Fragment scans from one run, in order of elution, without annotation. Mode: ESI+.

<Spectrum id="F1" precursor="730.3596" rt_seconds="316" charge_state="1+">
<peak_mz>71.940 75.945 183.146 223.175 238.125 439.290 439.308 468.108 536.220 578.551 585.368 601.297 635.795 641.322 644.300 652.414 698.716 730.357</peak_mz>
<abundance>99 113 106 123 88 390 161 91 106 122 122 107 98 90 101 145 88 1000</abundance>
</Spectrum>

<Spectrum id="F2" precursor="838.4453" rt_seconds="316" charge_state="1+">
<peak_mz>120.061 245.000 502.364 512.424 563.329 594.324 687.855 687.880 729.801 729.820 730.356 730.414 797.314 808.369 820.447 820.464 823.110 838.446</peak_mz>
<abundance>60 60 54 48 33 89 40 33 99 59 578 57 119 47 60 36 88 1000</abundance>
</Spectrum>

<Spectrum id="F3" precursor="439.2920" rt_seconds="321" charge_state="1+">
<peak_mz>86.097 99.948 121.051 138.011 275.256 324.222 326.279 368.143 439.293</peak_mz>
<abundance>438 524 1000 516 450 622 476 691 757</abundance>
</Spectrum>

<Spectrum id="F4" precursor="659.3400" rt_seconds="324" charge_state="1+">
<peak_mz>72.937 83.929 141.102 147.079 190.877 194.116 344.182 439.287 451.212 491.250 506.804 532.754 558.323 618.562 622.055 647.371 649.676 659.341</peak_mz>
<abundance>82 80 85 79 69 75 408 74 80 88 80 69 67 68 65 78 72 1000</abundance>
</Spectrum>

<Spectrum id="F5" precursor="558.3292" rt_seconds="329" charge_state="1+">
<peak_mz>70.065 88.931 113.041 118.084 203.174 237.223 240.087 263.140 282.159 321.135 360.161 360.192 360.212 360.232 396.171 473.399 512.096 558.329</peak_mz>
<abundance>102 78 105 119 107 78 93 172 72 89 111 1000 146 95 72 70 106 502</abundance>
</Spectrum>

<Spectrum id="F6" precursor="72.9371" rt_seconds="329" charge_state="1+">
<peak_mz>57.581 57.586 60.986 61.002 61.009 64.212</peak_mz>
<abundance>211 136 1000 129 66 87</abundance>
</Spectrum>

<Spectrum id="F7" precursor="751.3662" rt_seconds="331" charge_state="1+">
<peak_mz>133.057 263.138 323.291 360.195 473.403 489.235 489.252 529.295 558.325 560.336 590.209 610.079 621.505 631.279 694.687 697.792 719.318 751.367</peak_mz>
<abundance>23 45 26 46 34 55 30 32 43 33 27 26 22 23 29 28 31 1000</abundance>
</Spectrum>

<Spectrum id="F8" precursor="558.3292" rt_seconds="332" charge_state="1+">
<peak_mz>70.064 117.056 199.140 263.140 333.188 343.186 343.197 360.190 360.205 360.222 390.168 390.182 485.753 485.779 489.229 503.371 503.403</peak_mz>
<abundance>96 92 94 271 72 91 48 1000 267 194 89 45 240 94 108 243 69</abundance>
</Spectrum>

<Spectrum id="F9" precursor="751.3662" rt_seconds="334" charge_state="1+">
<peak_mz>111.913 141.114 197.130 303.818 348.156 360.201 401.707 426.744 461.240 489.233 514.791 527.215 647.858 684.701 706.345 719.975 736.321 751.366</peak_mz>
<abundance>98 118 77 100 78 96 72 78 91 115 90 98 73 74 72 71 97 1000</abundance>
</Spectrum>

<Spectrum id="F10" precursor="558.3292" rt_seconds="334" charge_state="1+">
<peak_mz>360.174 360.193 360.219 360.231 489.235 489.270</peak_mz>
<abundance>237 1000 141 91 131 44</abundance>
</Spectrum>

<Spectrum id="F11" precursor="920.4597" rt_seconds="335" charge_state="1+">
<peak_mz>119.942 268.163 268.193 344.180 360.193 360.216 530.751 588.304 716.314 820.380 836.424 866.406 866.426 866.473 902.459 902.489 902.509 920.463</peak_mz>
<abundance>125 711 115 395 686 165 109 781 126 225 605 331 583 224 1000 208 195 641</abundance>
</Spectrum>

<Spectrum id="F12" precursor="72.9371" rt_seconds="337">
<peak_mz>55.935 55.944 55.950 59.642 60.428 67.495 67.504</peak_mz>
<abundance>1000 424 146 590 281 462 157</abundance>
</Spectrum>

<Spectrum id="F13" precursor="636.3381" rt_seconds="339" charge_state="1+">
<peak_mz>120.080 121.051 133.086 185.996 187.114 195.120 230.158 355.177 358.217 376.188 393.219 427.212 526.861 577.772 614.240 622.325 631.126 636.339</peak_mz>
<abundance>409 579 414 503 408 521 407 406 377 427 459 385 400 566 522 1000 508 769</abundance>
</Spectrum>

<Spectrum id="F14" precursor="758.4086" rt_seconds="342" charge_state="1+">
<peak_mz>72.937 116.070 121.051 169.096 269.171 344.183 344.204 344.217 387.241 415.236 473.405 486.365 491.240 499.919 588.303 588.335 622.328 758.409</peak_mz>
<abundance>40 36 31 32 32 182 38 30 50 39 44 36 30 37 329 56 52 1000</abundance>
</Spectrum>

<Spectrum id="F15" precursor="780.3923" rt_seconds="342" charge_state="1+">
<peak_mz>68.879 90.908 161.882 217.119 293.710 293.721 324.999 359.153 360.192 360.230 385.850 523.259 659.355 670.386 734.311 744.277 744.294 780.391</peak_mz>
<abundance>58 49 44 82 72 37 96 54 380 82 62 63 41 46 122 70 59 1000</abundance>
</Spectrum>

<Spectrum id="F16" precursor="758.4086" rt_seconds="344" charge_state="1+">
<peak_mz>198.070 344.184 405.897 447.263 481.772 523.236 563.746 567.222 585.371 588.305 622.331 650.833 675.838 689.436 690.439 747.335 749.334 758.408</peak_mz>
<abundance>317 284 309 304 325 337 277 273 349 435 282 273 436 1000 543 331 294 650</abundance>
</Spectrum>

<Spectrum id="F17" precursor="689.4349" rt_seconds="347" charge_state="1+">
<peak_mz>173.127 229.156 439.290 473.398 530.294 530.323 530.339 531.301 531.329 552.279 565.680 568.246 584.213 587.212 587.309 608.370 636.797 689.437</peak_mz>
<abundance>95 291 108 141 1000 154 124 448 98 242 103 203 142 92 88 92 107 723</abundance>
</Spectrum>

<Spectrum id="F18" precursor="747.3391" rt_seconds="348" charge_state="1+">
<peak_mz>155.081 229.156 229.171 229.183 252.131 256.145 302.150 376.224 484.288 530.298 530.330 747.331 747.345</peak_mz>
<abundance>66 1000 126 113 79 67 213 97 53 200 48 247 247</abundance>
</Spectrum>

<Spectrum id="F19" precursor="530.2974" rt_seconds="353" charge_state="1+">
<peak_mz>88.930 118.061 119.085 219.103 223.204 229.157 243.181 338.343 376.769 398.720 473.399 487.309 491.432 492.899 530.301</peak_mz>
<abundance>447 644 398 654 560 831 427 712 447 434 837 503 628 661 1000</abundance>
</Spectrum>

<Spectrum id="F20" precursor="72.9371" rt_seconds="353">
<peak_mz>62.235 62.240 62.246</peak_mz>
<abundance>1000 497 695</abundance>
</Spectrum>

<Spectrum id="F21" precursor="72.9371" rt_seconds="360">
<peak_mz>56.817 56.824 71.310 71.319</peak_mz>
<abundance>955 464 1000 607</abundance>
</Spectrum>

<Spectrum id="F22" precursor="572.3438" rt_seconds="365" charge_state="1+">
<peak_mz>94.955 122.087 197.128 226.141 293.172 340.345 359.314 368.680 405.270 428.042 447.393 473.280 473.398 474.286 474.403 519.300 568.847 572.344</peak_mz>
<abundance>165 185 345 131 148 131 131 154 184 181 142 166 129 167 179 145 125 1000</abundance>
</Spectrum>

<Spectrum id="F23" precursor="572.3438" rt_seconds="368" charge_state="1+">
<peak_mz>98.951 120.080 120.087 121.051 126.055 149.022 197.128 198.184 327.223 359.832 383.326 404.770 473.270 473.404 537.741 543.594 551.168 572.344</peak_mz>
<abundance>145 314 201 527 214 157 315 174 173 151 177 251 295 224 157 150 211 1000</abundance>
</Spectrum>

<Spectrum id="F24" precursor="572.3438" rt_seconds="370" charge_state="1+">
<peak_mz>80.922 88.933 106.991 119.957 132.932 169.091 333.183 372.369 387.155 447.997 457.033 473.277 473.405 474.402 491.726 513.310 542.800 572.349</peak_mz>
<abundance>628 553 592 616 769 548 708 609 495 763 684 700 1000 562 542 558 896 959</abundance>
</Spectrum>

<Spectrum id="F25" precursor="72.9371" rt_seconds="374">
<peak_mz>72.938</peak_mz>
<abundance>1000</abundance>
</Spectrum>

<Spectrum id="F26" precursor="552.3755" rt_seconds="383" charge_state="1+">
<peak_mz>93.070 100.048 121.052 121.086 126.090 207.107 229.155 263.140 279.135 279.271 289.811 316.166 321.314 350.234 442.211 523.249 536.305 552.381</peak_mz>
<abundance>277 243 357 243 312 271 347 410 224 306 270 266 218 289 248 454 232 1000</abundance>
</Spectrum>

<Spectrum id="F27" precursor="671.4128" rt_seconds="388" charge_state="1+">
<peak_mz>72.938 139.074 143.116 239.972 279.094 292.817 295.204 304.274 417.399 431.380 473.276 473.321 473.402 546.819 595.925 605.322 616.244 671.416</peak_mz>
<abundance>287 155 112 102 113 135 118 104 107 107 1000 105 256 154 135 148 113 675</abundance>
</Spectrum>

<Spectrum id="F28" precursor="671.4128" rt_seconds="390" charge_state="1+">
<peak_mz>63.951 89.971 118.953 121.053 174.143 175.861 207.102 403.786 423.090 441.231 443.779 445.974 473.276 474.404 581.346 630.206 653.735 671.418</peak_mz>
<abundance>191 166 220 246 188 249 179 250 176 199 155 251 1000 160 164 249 198 359</abundance>
</Spectrum>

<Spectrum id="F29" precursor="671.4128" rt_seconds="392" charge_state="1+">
<peak_mz>72.937 92.961 99.044 121.051 165.884 171.150 178.002 251.239 371.370 473.274 473.404 476.317 506.282 516.437 585.377 594.654 630.897 671.416</peak_mz>
<abundance>379 422 578 595 395 496 464 411 1000 597 698 428 381 475 649 596 486 405</abundance>
</Spectrum>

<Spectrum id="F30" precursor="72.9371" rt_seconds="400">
<peak_mz>67.934 72.937</peak_mz>
<abundance>729 1000</abundance>
</Spectrum>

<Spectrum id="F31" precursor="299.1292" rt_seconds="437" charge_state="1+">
<peak_mz>71.087 72.937 77.038 77.044 95.049 105.045 115.940 121.051 135.116 149.094 165.069 167.165 179.046 202.107 228.068 263.237 299.132</peak_mz>
<abundance>240 281 571 248 293 321 364 585 433 334 271 335 454 731 374 355 1000</abundance>
</Spectrum>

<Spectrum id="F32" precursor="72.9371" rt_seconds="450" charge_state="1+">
<peak_mz>55.934 64.066</peak_mz>
<abundance>1000 679</abundance>
</Spectrum>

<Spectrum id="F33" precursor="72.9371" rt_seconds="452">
<peak_mz>71.085</peak_mz>
<abundance>1000</abundance>
</Spectrum>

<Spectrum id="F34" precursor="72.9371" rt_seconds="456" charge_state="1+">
<peak_mz>63.097 66.799</peak_mz>
<abundance>1000 897</abundance>
</Spectrum>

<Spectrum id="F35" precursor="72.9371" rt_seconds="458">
<peak_mz>65.333 67.867</peak_mz>
<abundance>848 1000</abundance>
</Spectrum>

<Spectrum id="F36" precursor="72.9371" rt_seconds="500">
<peak_mz>50.905 50.910 50.915 52.711 57.749 60.675</peak_mz>
<abundance>840 553 506 1000 982 596</abundance>
</Spectrum>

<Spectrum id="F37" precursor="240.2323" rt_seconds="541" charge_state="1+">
<peak_mz>57.070 57.951 72.938 75.945 114.947 115.111 121.028 125.958 136.061 138.980 141.112 157.195 183.173 217.067 240.231</peak_mz>
<abundance>215 90 78 94 86 109 157 158 93 119 88 101 99 128 1000</abundance>
</Spectrum>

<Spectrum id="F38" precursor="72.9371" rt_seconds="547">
<peak_mz>72.938</peak_mz>
<abundance>1000</abundance>
</Spectrum>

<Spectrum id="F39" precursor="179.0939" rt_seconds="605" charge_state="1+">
<peak_mz>50.941 62.996 82.879 134.060 134.086 136.180 137.990 174.946</peak_mz>
<abundance>296 205 210 1000 123 110 101 98</abundance>
</Spectrum>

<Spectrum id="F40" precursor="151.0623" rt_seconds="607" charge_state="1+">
<peak_mz>95.050 98.993 101.119 125.848 125.863 125.872 134.060</peak_mz>
<abundance>455 1000 209 863 332 189 634</abundance>
</Spectrum>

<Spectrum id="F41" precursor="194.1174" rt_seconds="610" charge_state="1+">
<peak_mz>72.937 77.038 85.961 101.951 108.914 108.920 111.117 115.959 118.943 121.050 151.063 166.087 166.096 194.119</peak_mz>
<abundance>512 411 529 646 534 343 494 436 456 763 1000 747 860 560</abundance>
</Spectrum>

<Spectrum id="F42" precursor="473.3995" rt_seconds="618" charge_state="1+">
<peak_mz>64.059 105.935 121.050 121.065 134.059 142.122 190.874 207.102 268.166 309.203 336.250 382.762 395.275 402.969 415.211 421.850 437.198 473.403</peak_mz>
<abundance>319 222 398 250 690 317 271 895 309 213 444 284 296 231 311 277 223 1000</abundance>
</Spectrum>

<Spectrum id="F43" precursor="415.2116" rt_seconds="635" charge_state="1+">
<peak_mz>88.953 90.946 106.941 107.125 109.940 119.085 119.092 121.052 139.108 141.112 166.086 174.187 213.094 234.096 373.980 381.292 408.306 415.216</peak_mz>
<abundance>500 534 641 509 692 920 693 1000 593 580 646 709 849 676 461 461 626 914</abundance>
</Spectrum>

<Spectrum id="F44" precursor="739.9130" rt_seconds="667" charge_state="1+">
<peak_mz>70.067 84.045 115.087 144.062 370.300 398.292 398.307 398.328 522.765 541.263 567.499 567.514 620.309 655.363 675.393 717.403 725.930 739.914</peak_mz>
<abundance>604 121 194 122 210 1000 148 117 108 117 189 126 107 115 233 151 123 675</abundance>
</Spectrum>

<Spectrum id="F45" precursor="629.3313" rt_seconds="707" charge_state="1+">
<peak_mz>51.997 89.941 95.085 121.050 137.043 142.077 165.077 171.070 243.026 304.301 313.270 339.291 515.321 516.661 565.860 588.952 623.064 629.329</peak_mz>
<abundance>636 623 568 1000 665 547 638 725 797 861 601 834 861 586 855 595 784 821</abundance>
</Spectrum>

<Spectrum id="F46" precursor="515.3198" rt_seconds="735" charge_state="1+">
<peak_mz>56.936 57.951 57.955 104.919 121.022 138.161 184.020 214.131 214.151 250.121 271.727 311.757 311.781 319.305 319.316 401.395 401.408 402.795</peak_mz>
<abundance>212 300 179 1000 295 201 313 458 179 193 414 241 172 417 295 192 181 278</abundance>
</Spectrum>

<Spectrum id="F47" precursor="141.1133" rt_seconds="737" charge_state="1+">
<peak_mz>73.030 99.962 128.877 141.116</peak_mz>
<abundance>758 715 752 1000</abundance>
</Spectrum>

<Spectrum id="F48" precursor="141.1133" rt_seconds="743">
<peak_mz>58.932 59.907 85.076 94.944 99.936 99.947 115.054 119.085 121.050 141.115</peak_mz>
<abundance>382 321 335 297 329 312 295 381 1000 663</abundance>
</Spectrum>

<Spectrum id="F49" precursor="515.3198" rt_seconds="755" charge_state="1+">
<peak_mz>76.945 121.051 149.023 150.065 174.186 237.194 295.094 304.303 327.314 331.286 332.335 361.751 413.291 473.398 474.400 475.349 490.420 515.317</peak_mz>
<abundance>212 652 262 232 408 220 278 209 245 216 623 211 231 361 449 198 244 1000</abundance>
</Spectrum>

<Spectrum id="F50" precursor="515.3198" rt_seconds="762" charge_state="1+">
<peak_mz>51.026 51.035 68.998 146.190 210.954 227.865 264.306 264.325 284.332 287.200 287.210 323.716 355.288 381.813 433.841 515.318</peak_mz>
<abundance>252 90 149 95 281 79 90 129 975 108 83 77 138 101 191 1000</abundance>
</Spectrum>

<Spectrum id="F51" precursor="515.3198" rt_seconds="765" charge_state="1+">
<peak_mz>71.940 71.948 81.894 83.053 83.059 98.860 121.956 141.008 182.913 244.749 244.763 244.782 252.895 357.773 387.931 501.021 507.938 515.316</peak_mz>
<abundance>186 56 59 120 47 64 85 73 70 65 45 65 82 285 104 145 51 1000</abundance>
</Spectrum>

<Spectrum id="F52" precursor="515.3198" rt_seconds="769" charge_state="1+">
<peak_mz>53.036 72.966 78.948 78.953 83.938 83.950 90.918 90.925 110.039 110.046 155.976 233.045 233.057 233.994 273.866 283.292 410.357 515.318</peak_mz>
<abundance>156 43 50 47 74 63 108 42 75 60 47 96 48 52 83 46 52 1000</abundance>
</Spectrum>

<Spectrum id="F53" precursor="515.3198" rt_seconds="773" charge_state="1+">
<peak_mz>60.994 77.941 115.076 121.052 223.102 284.330 298.346 362.317 371.933 391.744 425.362 437.187 439.141 459.342 466.366 509.513 510.874 515.323</peak_mz>
<abundance>275 247 260 599 245 242 202 181 214 265 175 252 264 178 177 264 212 1000</abundance>
</Spectrum>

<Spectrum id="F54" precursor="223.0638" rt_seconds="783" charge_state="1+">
<peak_mz>86.984 86.992 87.008 102.979 140.824 140.847 165.071 167.981 207.032 207.059</peak_mz>
<abundance>590 338 122 150 132 90 404 250 1000 166</abundance>
</Spectrum>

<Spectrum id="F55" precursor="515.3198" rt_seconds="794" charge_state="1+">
<peak_mz>74.056 93.036 93.045 156.043 213.063 248.234 256.302 260.843 276.881 283.970 308.254 331.289 368.101 369.037 369.051 389.323 398.835 515.320</peak_mz>
<abundance>90 201 81 137 101 106 70 68 101 81 93 177 151 189 70 102 76 1000</abundance>
</Spectrum>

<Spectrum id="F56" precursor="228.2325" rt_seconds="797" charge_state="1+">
<peak_mz>56.046 77.996 78.008 82.085 111.040 111.048 131.864 131.874 143.907 149.056 162.903 166.803 172.859 172.868 200.078 210.235 216.118 216.128</peak_mz>
<abundance>646 977 560 341 1000 386 783 410 452 546 478 851 763 519 542 809 504 357</abundance>
</Spectrum>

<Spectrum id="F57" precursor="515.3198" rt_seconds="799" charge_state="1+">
<peak_mz>75.946 100.957 104.944 136.121 138.966 187.108 240.269 284.331 313.274 326.378 331.283 338.346 346.272 366.369 411.246 449.114 473.399 515.319</peak_mz>
<abundance>59 63 94 73 73 73 84 122 97 63 174 70 113 59 69 66 76 1000</abundance>
</Spectrum>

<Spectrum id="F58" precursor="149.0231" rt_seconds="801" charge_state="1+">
<peak_mz>84.079 93.033 98.961 121.029 121.039 141.113 149.025</peak_mz>
<abundance>395 797 1000 917 670 413 608</abundance>
</Spectrum>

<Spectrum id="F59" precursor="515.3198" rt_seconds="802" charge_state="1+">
<peak_mz>53.939 72.919 103.974 121.039 147.082 150.830 155.020 171.885 171.901 197.852 202.205 217.161 247.975 273.009 300.773 301.145 405.394 515.319</peak_mz>
<abundance>220 382 141 875 310 154 149 315 170 135 158 270 191 175 218 208 161 1000</abundance>
</Spectrum>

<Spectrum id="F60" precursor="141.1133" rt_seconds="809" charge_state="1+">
<peak_mz>56.028 57.941 58.065 64.905 85.075 85.082 87.071 136.072 141.110</peak_mz>
<abundance>724 645 1000 449 656 331 356 521 944</abundance>
</Spectrum>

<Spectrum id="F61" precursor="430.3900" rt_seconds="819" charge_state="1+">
<peak_mz>57.064 58.065 79.028 93.945 93.956 107.967 125.028 125.036 128.910 138.076 157.002 178.096 178.112 311.295 311.309 311.335 380.847 430.390</peak_mz>
<abundance>76 205 86 153 66 85 125 76 67 63 190 290 113 1000 321 63 86 623</abundance>
</Spectrum>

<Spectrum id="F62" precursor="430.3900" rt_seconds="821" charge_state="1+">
<peak_mz>117.935 121.052 121.101 135.120 141.115 145.158 174.183 210.965 223.131 247.209 254.248 265.119 265.255 311.294 313.279 342.229 351.161 430.393</peak_mz>
<abundance>569 800 376 358 768 375 440 380 498 410 848 354 353 1000 427 380 452 800</abundance>
</Spectrum>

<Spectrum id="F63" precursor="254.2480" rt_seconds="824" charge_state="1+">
<peak_mz>57.034 118.087 165.091 174.985 224.130 237.222 250.122 254.249</peak_mz>
<abundance>886 761 1000 834 899 749 695 913</abundance>
</Spectrum>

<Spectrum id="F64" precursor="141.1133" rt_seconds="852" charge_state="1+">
<peak_mz>69.070 85.076 98.072 121.054 137.133 138.058 141.115</peak_mz>
<abundance>1000 808 920 975 983 930 899</abundance>
</Spectrum>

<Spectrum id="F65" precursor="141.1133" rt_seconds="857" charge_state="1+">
<peak_mz>71.062 112.086 121.050 122.053 141.114</peak_mz>
<abundance>483 582 1000 363 968</abundance>
</Spectrum>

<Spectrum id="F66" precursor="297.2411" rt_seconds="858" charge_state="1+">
<peak_mz>131.085 131.094 138.887 172.139 188.917 194.187 199.085 199.104 227.154 227.163 227.173 237.739</peak_mz>
<abundance>882 595 770 1000 428 628 941 377 761 627 429 413</abundance>
</Spectrum>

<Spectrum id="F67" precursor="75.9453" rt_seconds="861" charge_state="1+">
<peak_mz>57.975 58.214 60.065 60.075 62.367 62.810 63.167 63.909 65.244 65.253 65.259 65.266 70.628 70.635 70.976 72.781</peak_mz>
<abundance>590 422 1000 306 961 644 367 294 939 641 267 295 266 270 340 407</abundance>
</Spectrum>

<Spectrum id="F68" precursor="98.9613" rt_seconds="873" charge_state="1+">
<peak_mz>62.929 70.042 70.090</peak_mz>
<abundance>690 830 1000</abundance>
</Spectrum>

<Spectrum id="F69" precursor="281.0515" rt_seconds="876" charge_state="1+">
<peak_mz>73.049 89.993 100.114 109.103 120.961 143.940 146.810 146.822 156.025 163.212 191.218 225.048 281.050</peak_mz>
<abundance>1000 153 234 559 167 169 154 107 106 162 217 198 910</abundance>
</Spectrum>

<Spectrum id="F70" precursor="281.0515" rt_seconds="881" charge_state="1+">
<peak_mz>50.992 73.048 91.055 129.155 137.876 145.102 207.032 225.041 225.048 225.072 263.755 263.766 265.002 265.019 265.032 265.046 266.997 281.051</peak_mz>
<abundance>73 311 157 44 58 60 98 146 100 75 45 57 36 257 99 45 101 1000</abundance>
</Spectrum>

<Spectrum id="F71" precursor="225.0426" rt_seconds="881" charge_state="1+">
<peak_mz>65.895 127.076 144.107 144.115 172.048 196.983 211.010 225.042</peak_mz>
<abundance>403 371 254 213 227 333 1000 272</abundance>
</Spectrum>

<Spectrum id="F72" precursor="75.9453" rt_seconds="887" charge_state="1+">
<peak_mz>53.951 57.487 57.566 57.571 58.182 60.129 61.081</peak_mz>
<abundance>444 403 1000 468 197 250 258</abundance>
</Spectrum>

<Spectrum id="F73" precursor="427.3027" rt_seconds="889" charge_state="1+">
<peak_mz>88.940 130.847 154.991 184.136 204.895 223.744 233.247 233.281 239.781 245.206 248.740 251.132 251.144 295.985 303.165 303.194 395.233 427.305</peak_mz>
<abundance>78 189 86 127 64 126 82 104 88 76 64 164 67 67 202 75 136 1000</abundance>
</Spectrum>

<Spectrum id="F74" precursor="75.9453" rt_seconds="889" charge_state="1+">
<peak_mz>59.578 63.478 75.948</peak_mz>
<abundance>1000 812 677</abundance>
</Spectrum>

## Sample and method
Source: Bacillus subtilis
Acquired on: 6545 Q-TOF LC/MS
Preparation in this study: Culture extracts analysed by LC-MS/MS on an Agilent 6545 Q-TOF.
Strain: NCIB 3610
Data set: Bacillus subtilis 3610 TTC induction preliminary results v1
Tags: Bacillus, Tetrazolium salt, Antagonism, Antimicrobial induction
